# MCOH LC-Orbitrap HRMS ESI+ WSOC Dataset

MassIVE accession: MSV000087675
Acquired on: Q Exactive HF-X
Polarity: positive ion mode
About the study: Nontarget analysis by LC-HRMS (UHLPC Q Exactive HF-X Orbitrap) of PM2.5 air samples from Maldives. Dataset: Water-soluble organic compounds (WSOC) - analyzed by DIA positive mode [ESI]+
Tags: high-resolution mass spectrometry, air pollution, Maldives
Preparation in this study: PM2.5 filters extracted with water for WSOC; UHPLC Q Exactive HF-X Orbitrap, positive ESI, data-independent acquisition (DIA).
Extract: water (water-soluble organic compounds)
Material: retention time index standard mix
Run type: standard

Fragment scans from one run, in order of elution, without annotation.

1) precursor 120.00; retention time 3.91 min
107.050 ... 65
105.071 ... 142
105.046 ... 331
103.057 ... 95
100.079 ... 999
96.049 ... 57
95.090 ... 148
95.053 ... 406
93.074 ... 147
91.059 ... 673
83.093 ... 70
83.057 ... 96
81.077 ... 443
81.041 ... 87
79.059 ... 728
77.041 ... 58
75.997 ... 82
71.049 ... 110
71.024 ... 61
71.013 ... 59
69.070 ... 280
69.034 ... 265
67.054 ... 486
65.039 ... 489
62.990 ... 133
59.049 ... 128
58.029 ... 713
57.070 ... 89
57.034 ... 133
56.050 ... 58
55.055 ... 852
55.018 ... 206
53.039 ... 386
53.003 ... 157
51.023 ... 199
50.015 ... 249

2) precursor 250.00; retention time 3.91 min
228.232 ... 203
225.043 ... 483
219.174 ... 288
174.962 ... 387
165.070 ... 235
149.023 ... 290
139.054 ... 255
139.006 ... 327
133.101 ... 275
128.062 ... 347
121.101 ... 274
119.086 ... 355
115.054 ... 710
109.101 ... 374
107.087 ... 305
105.071 ... 478
105.046 ... 269
97.105 ... 345
95.090 ... 539
95.053 ... 435
93.074 ... 242
91.062 ... 301
91.059 ... 844
83.093 ... 530
81.077 ... 516
79.059 ... 465
77.041 ... 204
75.025 ... 597
71.086 ... 471
69.070 ... 872
67.054 ... 438
65.039 ... 568
57.070 ... 999
55.055 ... 768
53.039 ... 330
51.023 ... 301

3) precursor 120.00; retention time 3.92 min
115.054 ... 84
105.071 ... 164
105.046 ... 338
103.057 ... 139
101.081 ... 67
100.079 ... 999
95.090 ... 149
95.053 ... 437
93.074 ... 137
91.059 ... 774
83.093 ... 70
83.057 ... 97
81.077 ... 468
81.041 ... 104
79.059 ... 799
77.041 ... 71
75.997 ... 106
74.015 ... 72
71.049 ... 124
71.013 ... 73
69.070 ... 300
69.034 ... 265
67.054 ... 548
65.039 ... 499
65.002 ... 67
62.990 ... 136
59.049 ... 146
58.029 ... 666
57.070 ... 99
57.034 ... 154
55.055 ... 920
55.018 ... 237
53.039 ... 379
53.003 ... 187
51.023 ... 262
50.015 ... 338

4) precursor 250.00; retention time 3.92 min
225.043 ... 434
219.174 ... 243
174.961 ... 347
165.070 ... 283
152.062 ... 249
149.023 ... 307
139.054 ... 239
139.006 ... 355
135.117 ... 223
128.062 ... 420
121.101 ... 301
119.086 ... 353
115.054 ... 730
109.101 ... 444
107.087 ... 320
105.071 ... 495
105.046 ... 309
97.105 ... 270
95.090 ... 626
95.053 ... 461
93.074 ... 300
91.063 ... 325
91.059 ... 993
85.108 ... 245
83.093 ... 654
81.077 ... 508
79.059 ... 539
75.025 ... 575
71.086 ... 465
69.070 ... 703
67.054 ... 488
65.039 ... 627
57.070 ... 999
55.055 ... 774
53.039 ... 390
51.023 ... 355

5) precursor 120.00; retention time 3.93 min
115.054 ... 60
105.071 ... 130
105.046 ... 299
103.057 ... 93
101.081 ... 66
100.079 ... 999
97.068 ... 55
95.090 ... 144
95.053 ... 370
93.074 ... 112
91.059 ... 611
83.093 ... 53
83.057 ... 78
81.077 ... 400
81.041 ... 75
79.059 ... 619
77.041 ... 50
75.997 ... 67
74.015 ... 51
71.049 ... 98
69.070 ... 259
69.034 ... 232
67.054 ... 394
65.039 ... 427
65.002 ... 52
62.990 ... 133
59.049 ... 119
58.029 ... 625
57.070 ... 66
57.034 ... 111
55.054 ... 742
55.018 ... 161
53.039 ... 340
53.002 ... 142
51.023 ... 204
50.015 ... 215

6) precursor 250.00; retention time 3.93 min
225.043 ... 505
219.174 ... 291
174.962 ... 309
165.070 ... 308
152.062 ... 207
149.023 ... 244
139.054 ... 271
139.006 ... 245
133.101 ... 220
128.062 ... 465
121.101 ... 293
119.085 ... 303
115.054 ... 674
109.101 ... 322
107.087 ... 260
105.071 ... 446
105.046 ... 306
97.104 ... 261
95.090 ... 635
95.053 ... 403
93.074 ... 318
91.062 ... 339
91.059 ... 817
85.108 ... 203
83.093 ... 562
81.077 ... 448
79.059 ... 511
75.025 ... 541
71.086 ... 512
69.070 ... 697
67.054 ... 419
65.039 ... 629
57.070 ... 999
55.055 ... 819
53.039 ... 438
51.023 ... 289

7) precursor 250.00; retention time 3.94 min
181.028 ... 298
180.045 ... 151
167.982 ... 201
165.055 ... 139
161.975 ... 170
159.976 ... 263
149.972 ... 999
143.964 ... 156
141.965 ... 217
138.993 ... 141
134.996 ... 283
131.961 ... 260
128.953 ... 310
116.986 ... 362
115.054 ... 194
104.993 ... 928
101.956 ... 145
99.958 ... 233
98.987 ... 142
98.979 ... 280
97.011 ... 215
95.053 ... 168
93.074 ... 242
91.059 ... 332
79.059 ... 165
79.002 ... 193
71.940 ... 488
69.961 ... 150
67.924 ... 391
65.926 ... 551
65.039 ... 198
63.929 ... 304
62.929 ... 246
59.061 ... 523
56.965 ... 313
54.938 ... 380

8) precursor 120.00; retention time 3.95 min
118.086 ... 314
101.956 ... 100
100.079 ... 309
99.958 ... 159
98.987 ... 127
98.979 ... 71
97.961 ... 241
96.049 ... 56
95.053 ... 64
91.059 ... 123
83.950 ... 81
81.952 ... 111
81.077 ... 85
80.939 ... 76
79.952 ... 221
79.059 ... 113
78.957 ... 81
71.940 ... 60
69.961 ... 56
69.034 ... 74
67.924 ... 364
67.054 ... 102
66.927 ... 89
65.926 ... 580
65.039 ... 76
64.927 ... 55
63.929 ... 999
62.929 ... 133
60.045 ... 636
59.073 ... 397
58.065 ... 480
58.029 ... 209
56.965 ... 109
55.054 ... 128
54.938 ... 95
53.039 ... 73

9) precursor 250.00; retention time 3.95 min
181.028 ... 435
180.045 ... 337
174.985 ... 234
165.054 ... 240
161.975 ... 269
159.976 ... 388
149.972 ... 329
143.964 ... 235
141.965 ... 361
138.993 ... 230
128.953 ... 545
128.062 ... 281
121.065 ... 284
116.986 ... 272
115.054 ... 412
105.046 ... 224
104.993 ... 999
99.958 ... 264
97.011 ... 316
95.090 ... 307
95.053 ... 362
93.074 ... 471
91.059 ... 714
81.077 ... 313
79.059 ... 337
79.002 ... 279
67.924 ... 485
67.054 ... 241
65.926 ... 693
65.039 ... 417
63.929 ... 338
62.929 ... 403
59.061 ... 572
59.049 ... 283
55.055 ... 243
53.039 ... 264

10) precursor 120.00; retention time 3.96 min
118.086 ... 414
101.956 ... 82
100.079 ... 512
99.958 ... 119
98.987 ... 108
97.961 ... 207
96.049 ... 105
95.053 ... 105
91.059 ... 170
81.952 ... 117
81.077 ... 130
80.939 ... 64
79.952 ... 148
79.059 ... 167
78.957 ... 67
75.997 ... 94
69.034 ... 111
67.924 ... 355
67.054 ... 157
66.927 ... 81
65.926 ... 527
65.039 ... 103
64.927 ... 79
63.929 ... 905
62.929 ... 193
60.045 ... 999
59.073 ... 470
59.061 ... 105
58.065 ... 634
58.029 ... 298
56.965 ... 82
56.050 ... 65
55.055 ... 200
55.018 ... 66
53.039 ... 112
51.023 ... 71

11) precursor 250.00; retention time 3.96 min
181.029 ... 547
180.045 ... 497
174.985 ... 251
161.975 ... 308
159.976 ... 459
143.964 ... 284
141.965 ... 401
128.953 ... 582
128.062 ... 357
121.065 ... 298
115.054 ... 565
109.101 ... 247
105.046 ... 280
104.993 ... 999
99.958 ... 287
97.011 ... 383
95.090 ... 374
95.053 ... 498
93.074 ... 559
91.059 ... 883
87.050 ... 255
81.077 ... 380
79.059 ... 411
79.002 ... 330
69.070 ... 251
67.924 ... 647
67.054 ... 312
65.926 ... 824
65.039 ... 479
63.929 ... 465
62.929 ... 328
59.061 ... 556
59.049 ... 317
57.070 ... 250
55.055 ... 330
53.039 ... 344

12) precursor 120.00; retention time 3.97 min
118.086 ... 286
101.956 ... 57
100.079 ... 530
99.958 ... 91
98.987 ... 60
97.961 ... 156
96.049 ... 81
95.053 ... 85
91.059 ... 146
81.952 ... 65
81.077 ... 115
79.952 ... 130
79.059 ... 148
75.997 ... 114
71.049 ... 56
69.070 ... 69
69.034 ... 112
67.924 ... 250
67.054 ... 140
65.926 ... 344
65.039 ... 93
64.927 ... 66
63.929 ... 605
62.929 ... 140
60.045 ... 999
59.073 ... 361
59.061 ... 66
58.065 ... 494
58.029 ... 305
57.034 ... 55
56.050 ... 61
55.055 ... 208
55.018 ... 76
53.039 ... 96
51.023 ... 64
50.015 ... 54

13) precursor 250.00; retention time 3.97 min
181.029 ... 536
180.045 ... 502
165.055 ... 300
161.975 ... 366
159.976 ... 539
157.979 ... 279
143.964 ... 358
141.965 ... 496
128.953 ... 583
128.062 ... 365
121.065 ... 315
115.054 ... 578
107.087 ... 262
105.046 ... 320
104.993 ... 996
99.958 ... 321
97.011 ... 388
95.090 ... 404
95.053 ... 458
93.074 ... 667
91.059 ... 951
81.077 ... 427
79.059 ... 501
79.002 ... 344
69.070 ... 267
67.924 ... 691
67.054 ... 351
65.926 ... 999
65.039 ... 519
63.929 ... 528
62.929 ... 361
59.061 ... 721
59.049 ... 356
57.070 ... 301
55.055 ... 379
53.039 ... 415

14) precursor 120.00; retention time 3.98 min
118.086 ... 290
105.046 ... 49
101.956 ... 48
100.079 ... 593
99.958 ... 66
98.987 ... 55
97.961 ... 132
96.049 ... 84
95.053 ... 78
91.059 ... 143
81.952 ... 50
81.077 ... 116
79.952 ... 107
79.059 ... 164
75.997 ... 136
71.049 ... 56
69.070 ... 62
69.034 ... 120
67.924 ... 196
67.054 ... 157
65.926 ... 304
65.039 ... 91
63.929 ... 517
62.929 ... 69
60.045 ... 999
59.073 ... 380
59.061 ... 59
58.065 ... 493
58.029 ... 330
57.034 ... 63
56.050 ... 63
55.055 ... 201
55.018 ... 63
53.039 ... 98
51.023 ... 62
50.015 ... 68

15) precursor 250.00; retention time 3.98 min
181.028 ... 532
180.045 ... 581
161.975 ... 467
159.976 ... 610
143.964 ... 402
141.965 ... 574
139.968 ... 298
128.953 ... 601
128.062 ... 359
121.065 ... 309
115.054 ... 637
107.087 ... 309
105.046 ... 304
104.993 ... 976
101.062 ... 306
99.958 ... 309
97.011 ... 395
95.090 ... 539
95.053 ... 516
93.074 ... 656
91.059 ... 999
87.050 ... 298
81.077 ... 459
79.059 ... 554
79.002 ... 330
69.070 ... 353
67.924 ... 661
67.054 ... 342
65.926 ... 946
65.039 ... 546
63.929 ... 503
62.929 ... 444
59.061 ... 968
59.049 ... 377
55.055 ... 372
53.039 ... 371

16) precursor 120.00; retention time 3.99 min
118.086 ... 283
105.046 ... 52
100.079 ... 602
99.958 ... 62
97.961 ... 100
96.049 ... 87
95.053 ... 76
91.059 ... 141
82.073 ... 56
81.952 ... 58
81.077 ... 112
80.054 ... 49
79.952 ... 91
79.059 ... 135
75.997 ... 129
71.049 ... 49
69.070 ... 61
69.034 ... 126
67.924 ... 170
67.054 ... 139
65.926 ... 258
65.039 ... 84
63.929 ... 479
62.929 ... 72
60.045 ... 999
59.073 ... 368
59.061 ... 69
58.065 ... 533
58.029 ... 314
57.034 ... 58
56.050 ... 61
55.055 ... 202
55.018 ... 63
53.039 ... 99
53.003 ... 47
50.015 ... 50

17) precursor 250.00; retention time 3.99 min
181.028 ... 516
180.045 ... 603
161.975 ... 420
159.976 ... 582
157.979 ... 328
143.964 ... 398
141.965 ... 533
128.953 ... 508
128.062 ... 392
115.054 ... 636
109.101 ... 314
107.087 ... 299
105.046 ... 347
104.994 ... 789
99.958 ... 288
97.011 ... 398
95.090 ... 523
95.053 ... 548
93.074 ... 654
91.059 ... 999
87.050 ... 324
81.077 ... 475
79.059 ... 556
79.002 ... 370
69.070 ... 322
67.924 ... 728
67.054 ... 370
65.926 ... 981
65.039 ... 552
63.929 ... 520
62.929 ... 364
59.061 ... 803
59.049 ... 402
57.070 ... 306
55.055 ... 390
53.039 ... 385

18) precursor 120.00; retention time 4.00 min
118.086 ... 327
105.046 ... 49
100.079 ... 567
99.958 ... 43
97.961 ... 78
96.049 ... 79
95.053 ... 89
93.074 ... 46
91.059 ... 136
81.077 ... 102
80.054 ... 46
79.952 ... 82
79.059 ... 146
77.997 ... 49
75.997 ... 118
71.049 ... 49
69.070 ... 61
69.034 ... 110
67.924 ... 137
67.054 ... 140
65.926 ... 191
65.039 ... 85
63.929 ... 331
62.929 ... 77
60.045 ... 999
59.073 ... 416
59.061 ... 73
58.065 ... 551
58.029 ... 310
57.034 ... 57
56.050 ... 54
55.055 ... 198
55.018 ... 60
53.039 ... 83
51.023 ... 49
50.015 ... 51

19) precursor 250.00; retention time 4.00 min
181.029 ... 534
180.045 ... 631
161.975 ... 434
159.976 ... 639
157.979 ... 324
143.964 ... 457
141.965 ... 603
139.968 ... 302
128.953 ... 454
128.062 ... 382
115.054 ... 610
109.101 ... 322
105.046 ... 333
104.994 ... 759
101.062 ... 298
99.958 ... 296
97.011 ... 418
95.090 ... 512
95.053 ... 509
93.074 ... 607
91.059 ... 978
81.077 ... 462
79.059 ... 550
79.002 ... 384
69.070 ... 347
67.924 ... 775
67.054 ... 375
65.926 ... 999
65.039 ... 577
63.929 ... 543
62.929 ... 389
59.061 ... 805
59.049 ... 379
57.070 ... 292
55.055 ... 372
53.039 ... 430

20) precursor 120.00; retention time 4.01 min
118.086 ... 273
100.079 ... 573
99.958 ... 46
97.961 ... 71
96.049 ... 68
95.053 ... 76
91.059 ... 124
81.077 ... 96
80.054 ... 43
79.952 ... 65
79.059 ... 130
77.997 ... 46
75.997 ... 128
71.049 ... 58
69.070 ... 47
69.034 ... 105
67.924 ... 129
67.054 ... 134
65.926 ... 185
65.039 ... 78
63.929 ... 316
63.000 ... 48
62.929 ... 59
60.045 ... 999
59.073 ... 433
59.061 ... 73
58.065 ... 543
58.029 ... 295
57.034 ... 55
56.050 ... 51
55.055 ... 169
55.018 ... 66
53.039 ... 73
53.002 ... 41
51.023 ... 44
50.015 ... 42

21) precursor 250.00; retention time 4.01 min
181.029 ... 490
180.045 ... 677
161.975 ... 459
159.976 ... 687
157.979 ... 335
143.964 ... 419
141.965 ... 559
139.968 ... 317
128.953 ... 371
128.062 ... 336
121.065 ... 314
115.054 ... 551
109.101 ... 322
107.087 ... 311
105.046 ... 301
104.993 ... 704
99.958 ... 303
97.011 ... 430
95.090 ... 467
95.053 ... 504
93.074 ... 652
91.059 ... 934
81.077 ... 467
79.059 ... 478
79.002 ... 387
69.070 ... 307
67.924 ... 720
67.054 ... 373
65.926 ... 999
65.039 ... 527
63.929 ... 571
62.929 ... 350
59.061 ... 744
59.049 ... 340
55.055 ... 344
53.039 ... 387

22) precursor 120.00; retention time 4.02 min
118.086 ... 295
105.046 ... 43
100.079 ... 510
97.961 ... 63
96.049 ... 68
95.053 ... 68
91.059 ... 119
82.073 ... 41
81.077 ... 95
80.054 ... 46
79.952 ... 53
79.059 ... 114
77.997 ... 47
75.997 ... 106
71.049 ... 44
69.070 ... 50
69.034 ... 96
67.924 ... 108
67.054 ... 116
65.926 ... 167
65.039 ... 69
64.927 ... 41
63.929 ... 292
63.000 ... 83
62.929 ... 74
60.045 ... 999
59.073 ... 551
59.061 ... 75
58.065 ... 699
58.029 ... 271
57.034 ... 53
56.050 ... 49
55.055 ... 185
55.018 ... 50
53.039 ... 69
50.015 ... 42

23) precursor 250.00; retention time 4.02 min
181.029 ... 493
180.045 ... 690
161.975 ... 448
159.976 ... 646
157.979 ... 333
143.964 ... 403
141.965 ... 607
139.968 ... 305
128.953 ... 368
128.062 ... 361
121.065 ... 325
115.054 ... 568
107.087 ... 295
105.046 ... 309
104.993 ... 585
101.062 ... 301
97.011 ... 441
95.090 ... 453
95.053 ... 512
93.074 ... 615
91.059 ... 893
87.050 ... 301
81.077 ... 473
79.059 ... 520
79.002 ... 393
67.924 ... 794
67.054 ... 406
65.926 ... 999
65.039 ... 529
63.929 ... 555
62.929 ... 321
59.061 ... 866
59.049 ... 343
57.070 ... 309
55.055 ... 385
53.039 ... 416

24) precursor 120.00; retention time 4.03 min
118.086 ... 264
105.046 ... 39
100.079 ... 448
97.961 ... 62
96.049 ... 60
95.053 ... 63
93.074 ... 39
91.059 ... 98
82.073 ... 36
81.077 ... 82
79.952 ... 45
79.059 ... 110
75.997 ... 100
71.049 ... 45
70.065 ... 36
69.070 ... 44
69.034 ... 84
67.924 ... 93
67.054 ... 117
65.926 ... 140
65.039 ... 69
64.997 ... 41
63.929 ... 270
63.000 ... 97
62.929 ... 66
60.045 ... 999
59.073 ... 494
58.065 ... 679
58.029 ... 240
57.034 ... 46
56.050 ... 51
55.055 ... 171
55.018 ... 50
53.039 ... 68
53.003 ... 42
50.015 ... 43

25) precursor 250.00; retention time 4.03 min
181.029 ... 470
180.045 ... 634
161.975 ... 421
159.976 ... 594
157.979 ... 303
143.964 ... 378
141.965 ... 630
139.968 ... 317
128.062 ... 310
121.065 ... 305
115.054 ... 502
109.101 ... 281
105.046 ... 296
104.993 ... 462
101.062 ... 305
99.958 ... 273
97.011 ... 355
95.090 ... 438
95.053 ... 438
93.074 ... 541
91.059 ... 811
87.050 ... 281
81.077 ... 457
79.059 ... 449
79.002 ... 383
69.070 ... 325
67.924 ... 668
67.054 ... 339
65.926 ... 999
65.039 ... 490
63.929 ... 549
62.929 ... 399
59.061 ... 812
59.049 ... 329
55.055 ... 343
53.039 ... 346

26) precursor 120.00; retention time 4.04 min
118.086 ... 302
105.046 ... 42
100.079 ... 448
99.958 ... 38
97.961 ... 60
96.049 ... 71
95.053 ... 62
91.059 ... 104
81.077 ... 67
80.054 ... 40
79.952 ... 53
79.059 ... 98
75.997 ... 85
71.049 ... 46
69.070 ... 45
69.034 ... 84
68.050 ... 39
67.924 ... 107
67.054 ... 106
65.926 ... 152
65.039 ... 59
64.997 ... 55
64.927 ... 36
63.929 ... 259
63.000 ... 159
62.929 ... 68
60.045 ... 999
59.073 ... 683
58.065 ... 904
58.029 ... 231
57.034 ... 44
56.050 ... 47
55.055 ... 153
55.018 ... 48
53.039 ... 64
51.023 ... 39

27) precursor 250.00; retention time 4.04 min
181.029 ... 483
180.045 ... 632
161.975 ... 447
159.976 ... 621
157.979 ... 323
143.964 ... 411
141.965 ... 548
139.968 ... 299
128.062 ... 280
115.054 ... 465
109.101 ... 280
107.087 ... 279
105.046 ... 264
104.994 ... 345
101.062 ... 264
99.958 ... 273
97.011 ... 406
95.090 ... 433
95.053 ... 469
93.074 ... 520
91.059 ... 821
81.077 ... 414
79.059 ... 433
79.002 ... 367
69.070 ... 275
67.924 ... 690
67.054 ... 323
65.926 ... 999
65.039 ... 465
63.929 ... 550
62.929 ... 342
59.061 ... 919
59.049 ... 335
57.070 ... 277
55.055 ... 315
53.039 ... 322

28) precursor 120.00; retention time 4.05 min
118.086 ... 290
105.046 ... 34
100.079 ... 432
99.958 ... 35
97.961 ... 61
96.049 ... 58
95.053 ... 59
91.059 ... 107
81.952 ... 37
81.077 ... 89
80.054 ... 37
79.952 ... 61
79.059 ... 104
75.997 ... 81
71.049 ... 36
69.070 ... 33
69.034 ... 89
67.924 ... 92
67.054 ... 113
65.926 ... 137
65.039 ... 70
64.997 ... 58
63.929 ... 231
63.000 ... 193
62.929 ... 59
60.081 ... 36
60.045 ... 999
59.073 ... 675
58.065 ... 897
58.029 ... 212
57.034 ... 40
56.050 ... 48
55.055 ... 138
55.018 ... 48
53.039 ... 63
51.023 ... 39

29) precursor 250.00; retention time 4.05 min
181.029 ... 463
180.045 ... 660
161.975 ... 460
159.976 ... 650
157.979 ... 339
143.964 ... 410
141.965 ... 569
139.969 ... 325
128.062 ... 314
115.054 ... 441
109.101 ... 254
107.087 ... 255
105.046 ... 278
104.994 ... 270
101.062 ... 274
99.958 ... 276
97.011 ... 395
95.090 ... 426
95.053 ... 459
93.074 ... 547
91.059 ... 798
81.077 ... 398
79.059 ... 460
79.002 ... 393
69.070 ... 265
67.924 ... 710
67.054 ... 307
65.926 ... 965
65.039 ... 522
63.929 ... 550
62.929 ... 423
59.061 ... 999
59.049 ... 335
57.070 ... 270
55.055 ... 306
53.039 ... 330

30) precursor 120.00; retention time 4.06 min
118.086 ... 286
105.046 ... 33
100.079 ... 406
97.961 ... 67
96.049 ... 56
95.053 ... 64
91.059 ... 100
81.077 ... 76
80.054 ... 33
79.952 ... 58
79.059 ... 93
75.997 ... 84
72.044 ... 35
71.049 ... 37
69.070 ... 40
69.034 ... 72
67.924 ... 92
67.054 ... 114
65.926 ... 145
65.039 ... 66
64.997 ... 74
63.929 ... 262
63.000 ... 207
62.929 ... 54
60.081 ... 46
60.045 ... 999
59.073 ... 654
58.065 ... 968
58.029 ... 220
57.034 ... 34
56.050 ... 48
55.055 ... 135
55.018 ... 53
53.039 ... 61
51.023 ... 35
50.015 ... 35

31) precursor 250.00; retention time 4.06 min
181.028 ... 518
180.045 ... 673
165.055 ... 268
161.975 ... 443
159.976 ... 625
157.979 ... 349
143.964 ... 418
141.965 ... 620
139.968 ... 350
128.062 ... 316
115.054 ... 479
109.101 ... 282
107.087 ... 269
105.046 ... 258
101.062 ... 260
99.958 ... 267
97.011 ... 375
95.090 ... 436
95.053 ... 418
93.074 ... 537
91.059 ... 834
81.077 ... 432
79.059 ... 415
79.002 ... 347
69.070 ... 286
67.924 ... 719
67.054 ... 325
65.926 ... 999
65.039 ... 472
63.929 ... 598
62.929 ... 315
59.061 ... 837
59.049 ... 318
57.070 ... 258
55.055 ... 320
53.039 ... 344

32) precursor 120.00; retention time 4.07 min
118.086 ... 242
105.046 ... 32
100.079 ... 323
97.961 ... 56
96.049 ... 49
95.053 ... 53
91.059 ... 77
82.072 ... 33
81.077 ... 67
79.952 ... 45
79.059 ... 90
75.997 ... 60
72.044 ... 33
71.049 ... 38
69.070 ... 33
69.034 ... 85
67.924 ... 61
67.054 ... 93
65.926 ... 97
65.039 ... 50
64.997 ... 73
64.927 ... 32
63.929 ... 189
63.000 ... 242
62.929 ... 79
60.081 ... 56
60.045 ... 999
59.073 ... 675
58.065 ... 932
58.029 ... 199
57.034 ... 39
56.050 ... 43
55.054 ... 123
55.018 ... 49
53.039 ... 52
50.015 ... 38

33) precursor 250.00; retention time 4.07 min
181.029 ... 482
180.045 ... 691
165.055 ... 258
161.975 ... 463
159.976 ... 662
157.979 ... 371
143.964 ... 419
141.965 ... 602
139.968 ... 344
128.062 ... 301
121.065 ... 272
115.054 ... 460
109.101 ... 270
101.062 ... 257
99.958 ... 280
97.011 ... 406
95.090 ... 414
95.053 ... 410
93.074 ... 501
91.059 ... 750
87.050 ... 251
81.077 ... 352
79.059 ... 430
79.002 ... 360
69.070 ... 253
67.924 ... 738
67.054 ... 333
65.926 ... 999
65.039 ... 442
63.929 ... 588
62.929 ... 292
59.061 ... 797
59.049 ... 294
57.070 ... 249
55.055 ... 297
53.039 ... 330

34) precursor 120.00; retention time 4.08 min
118.086 ... 257
100.079 ... 340
97.961 ... 47
96.049 ... 51
95.053 ... 41
91.059 ... 80
81.077 ... 61
79.952 ... 44
79.059 ... 87
75.997 ... 61
71.049 ... 32
69.070 ... 39
69.034 ... 70
67.924 ... 71
67.054 ... 93
65.926 ... 114
65.039 ... 53
64.997 ... 79
64.927 ... 32
63.929 ... 188
63.000 ... 240
62.929 ... 70
60.081 ... 58
60.045 ... 879
59.073 ... 693
58.065 ... 999
58.029 ... 167
57.034 ... 30
56.050 ... 47
55.055 ... 113
55.018 ... 40
53.039 ... 40
51.023 ... 34
50.015 ... 33

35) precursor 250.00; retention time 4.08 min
181.029 ... 391
180.045 ... 588
161.975 ... 433
159.976 ... 607
157.979 ... 323
143.964 ... 387
141.965 ... 549
139.968 ... 348
128.062 ... 246
121.101 ... 208
121.065 ... 239
115.054 ... 397
107.087 ... 214
105.046 ... 224
101.062 ... 225
99.958 ... 228
97.011 ... 343
95.090 ... 363
95.053 ... 371
93.074 ... 458
91.059 ... 660
81.077 ... 350
79.059 ... 388
79.002 ... 331
69.070 ... 225
67.924 ... 642
67.054 ... 280
65.926 ... 946
65.039 ... 400
63.929 ... 585
62.929 ... 340
59.061 ... 999
59.049 ... 275
57.070 ... 205
55.055 ... 268
53.039 ... 306

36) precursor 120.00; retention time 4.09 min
118.086 ... 239
100.079 ... 324
97.961 ... 45
96.049 ... 40
95.053 ... 47
91.059 ... 83
81.077 ... 65
80.054 ... 30
79.952 ... 41
79.059 ... 74
75.997 ... 61
71.049 ... 31
69.070 ... 35
69.034 ... 60
68.050 ... 32
67.924 ... 71
67.054 ... 78
65.926 ... 116
65.039 ... 53
64.997 ... 80
63.929 ... 211
63.000 ... 256
62.929 ... 44
60.081 ... 50
60.045 ... 947
59.073 ... 716
58.065 ... 999
58.029 ... 185
56.050 ... 46
55.055 ... 116
55.018 ... 39
53.039 ... 45

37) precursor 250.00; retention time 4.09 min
183.976 ... 259
181.029 ... 456
180.045 ... 661
165.055 ... 242
161.975 ... 437
159.976 ... 608
157.979 ... 355
143.964 ... 373
141.965 ... 600
139.968 ... 317
128.062 ... 269
115.054 ... 409
109.101 ... 266
107.087 ... 260
105.046 ... 255
99.958 ... 287
97.011 ... 405
95.090 ... 398
95.053 ... 418
93.074 ... 496
91.059 ... 712
81.077 ... 383
79.059 ... 416
79.002 ... 349
69.070 ... 258
67.924 ... 700
67.054 ... 302
65.926 ... 999
65.039 ... 418
63.929 ... 659
62.929 ... 334
59.061 ... 974
59.049 ... 310
57.070 ... 258
55.055 ... 316
53.039 ... 321

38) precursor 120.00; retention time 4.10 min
118.086 ... 239
100.079 ... 325
97.961 ... 51
96.049 ... 36
95.053 ... 39
91.059 ... 69
81.077 ... 49
79.952 ... 38
79.059 ... 65
75.997 ... 38
69.034 ... 62
67.924 ... 80
67.054 ... 78
65.926 ... 110
65.039 ... 51
64.997 ... 86
63.929 ... 207
63.000 ... 260
62.929 ... 49
60.081 ... 54
60.045 ... 785
59.073 ... 730
58.065 ... 999
58.029 ... 163
56.050 ... 42
55.055 ... 96
55.018 ... 32
53.039 ... 47

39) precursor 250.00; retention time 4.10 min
181.029 ... 447
180.045 ... 603
165.055 ... 251
161.975 ... 423
159.976 ... 614
157.979 ... 354
143.964 ... 372
141.965 ... 581
139.968 ... 321
128.062 ... 259
121.065 ... 231
115.054 ... 395
105.046 ... 223
101.062 ... 225
99.958 ... 260
97.011 ... 369
95.090 ... 330
95.053 ... 354
93.074 ... 481
91.059 ... 710
87.050 ... 228
81.077 ... 394
79.059 ... 390
79.002 ... 342
69.070 ... 253
67.924 ... 707
67.054 ... 323
65.926 ... 987
65.039 ... 418
63.929 ... 608
62.929 ... 360
59.061 ... 999
59.049 ... 306
57.070 ... 231
55.055 ... 297
53.039 ... 264

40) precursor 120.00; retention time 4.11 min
118.086 ... 230
100.079 ... 272
97.961 ... 38
96.049 ... 46
95.053 ... 38
91.059 ... 63
81.077 ... 48
79.952 ... 38
79.059 ... 67
75.997 ... 40
71.049 ... 31
69.034 ... 55
67.924 ... 63
67.054 ... 69
65.926 ... 104
65.039 ... 46
64.997 ... 96
63.929 ... 185
63.000 ... 253
62.929 ... 46
60.081 ... 55
60.045 ... 899
59.073 ... 707
58.065 ... 999
58.029 ... 135
56.050 ... 42
55.055 ... 82
55.018 ... 34
53.039 ... 43
